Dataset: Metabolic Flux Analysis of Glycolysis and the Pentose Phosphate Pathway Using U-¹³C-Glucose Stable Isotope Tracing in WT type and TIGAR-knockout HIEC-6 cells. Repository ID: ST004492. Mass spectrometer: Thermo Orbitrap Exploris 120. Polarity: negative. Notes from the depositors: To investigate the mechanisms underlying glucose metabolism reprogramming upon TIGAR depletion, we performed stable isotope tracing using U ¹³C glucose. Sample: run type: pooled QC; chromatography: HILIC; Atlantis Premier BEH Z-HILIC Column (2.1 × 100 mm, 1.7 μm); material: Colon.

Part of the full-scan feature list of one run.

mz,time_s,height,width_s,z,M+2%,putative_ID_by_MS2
136.8917,232,2.9e6,2,-,-,
85.0043,232,3.0e5,4,-,-,
96.0203,233,2.9e5,5,-,-,
137.8919,233,2.8e5,2,-,-,
135.0424,233,2.6e5,7,-,-,C4H3N6-
158.9391,236,1.3e6,11,-,-,
105.0193,236,4.5e5,4,1,-,C3H5O4-
98.9490,238,3.2e5,3,-,-,
85.0043,238,2.8e5,5,-,-,
99.9258,238,2.7e5,7,-,-,
134.8947,238,1.2e7,9,-,-,
136.8917,238,4.1e6,5,-,-,
135.8948,238,1.4e6,8,1,34,
132.9002,238,6.4e5,8,-,-,
105.0193,239,3.3e5,2,-,-,C3H5O4-
84.9906,239,2.7e5,3,-,-,
116.9285,240,6.3e6,3,-,-,
117.9287,240,7.0e5,3,-,-,
98.9490,240,3.8e5,2,-,-,
114.9341,240,3.3e5,4,-,-,
85.0043,240,3.9e5,4,-,-,
119.0170,240,3.4e5,2,-,-,
141.0168,241,8.0e7,2,1,-,
116.9725,241,8.8e5,4,1,34,
135.0425,242,4.6e5,4,-,-,
121.0156,243,4.0e5,8,-,-,
118.0159,243,3.3e5,13,-,-,
124.0074,244,7.7e6,3,1,4,C2H7NO3S [M-H]-
79.9573,244,2.7e5,2,-,-,
141.0168,244,7.5e7,3,-,-,
88.0404,245,1.4e6,3,1,-,
80.0016,246,5.0e5,12,-,-,
84.9906,246,3.1e5,7,-,-,
141.0168,246,7.8e7,3,-,-,
118.0160,246,3.2e5,5,-,-,
74.0247,247,1.5e6,1,-,-,
118.0510,248,5.1e6,4,1,1,
74.0247,248,3.0e6,3,1,1,
116.9286,248,5.6e5,5,-,-,
135.0425,248,4.7e5,6,-,-,
121.0156,249,4.0e5,2,-,-,
141.0168,250,8.0e7,2,1,-,
141.0168,251,8.0e7,7,-,-,
135.0425,251,4.8e5,5,-,-,
84.9906,251,3.3e5,7,-,-,
96.0203,251,4.8e5,2,-,-,
121.0156,251,4.2e5,3,-,-,
118.0160,251,3.3e5,16,-,-,
116.9285,252,5.5e5,3,-,-,
141.0103,253,6.0e5,8,1,-,
141.0226,253,5.7e5,16,-,-,
80.0016,253,4.6e5,8,1,13,
119.0170,253,2.8e5,5,-,-,
108.0125,255,5.0e5,2,-,-,
121.0157,255,3.1e5,2,-,-,
108.0125,255,2.8e5,2,-,-,
141.0112,256,4.1e5,4,-,-,
80.0017,260,3.1e5,3,-,-,
116.9285,260,4.3e5,2,-,-,
135.0425,261,3.3e5,3,-,-,
135.0426,263,3.2e5,3,-,-,
85.0043,263,2.8e5,3,-,-,
89.0244,264,3.2e5,3,-,-,
116.9285,264,1.2e6,3,-,-,
119.0170,265,1.1e6,8,-,-,
135.0299,265,2.7e5,3,-,-,
116.9285,267,3.3e6,3,-,-,
115.9207,268,3.3e5,2,-,-,
117.9287,268,6.4e5,3,-,-,
74.0247,268,1.7e7,3,1,-,
116.9285,268,5.5e6,2,-,-,
118.0510,268,3.1e6,3,1,-,C4H9NO3 [M-H]-
135.0299,268,9.7e5,5,1,-,
156.0278,268,9.2e5,3,1,-,
146.9659,268,4.2e5,3,-,-,
83.0250,268,2.9e5,11,-,-,
98.9490,268,2.7e5,9,-,-,
134.0472,268,2.6e5,8,-,-,C5H4N5-
88.0404,269,1.2e6,2,1,-,
100.9336,269,4.6e5,3,-,-,
145.0617,269,7.8e7,1,-,-,Glutamine; C5H10N2O3 [M-H]-
127.0512,269,2.0e7,1,-,-,C5H7N2O2-
109.0407,269,2.7e6,1,-,-,C5H5N2O-
84.0454,269,4.8e5,1,-,-,
101.0722,270,9.8e5,2,1,-,C4H9N2O-
80.0016,270,5.8e5,3,-,-,
119.0237,270,2.9e5,14,-,-,
146.0594,270,1.4e6,3,1,-,
121.0156,270,5.1e5,4,-,-,
117.0208,270,3.7e5,14,-,-,
84.9906,270,3.5e5,4,-,-,
136.0264,270,2.6e5,17,-,-,C4H2N5O-
145.0617,271,1.8e8,3,1,1,Glutamine; C5H10N2O3 [M-H]-
127.0513,271,4.6e7,3,1,-,C5H7N2O2-
128.0353,271,1.3e7,3,1,1,
109.0407,271,6.7e6,3,1,-,C5H5N2O-
74.0248,271,3.8e6,3,-,-,
128.0546,271,2.6e6,3,1,-,
101.0720,271,1.6e6,3,1,-,C4H9N2O-
100.9336,271,1.2e6,2,-,-,
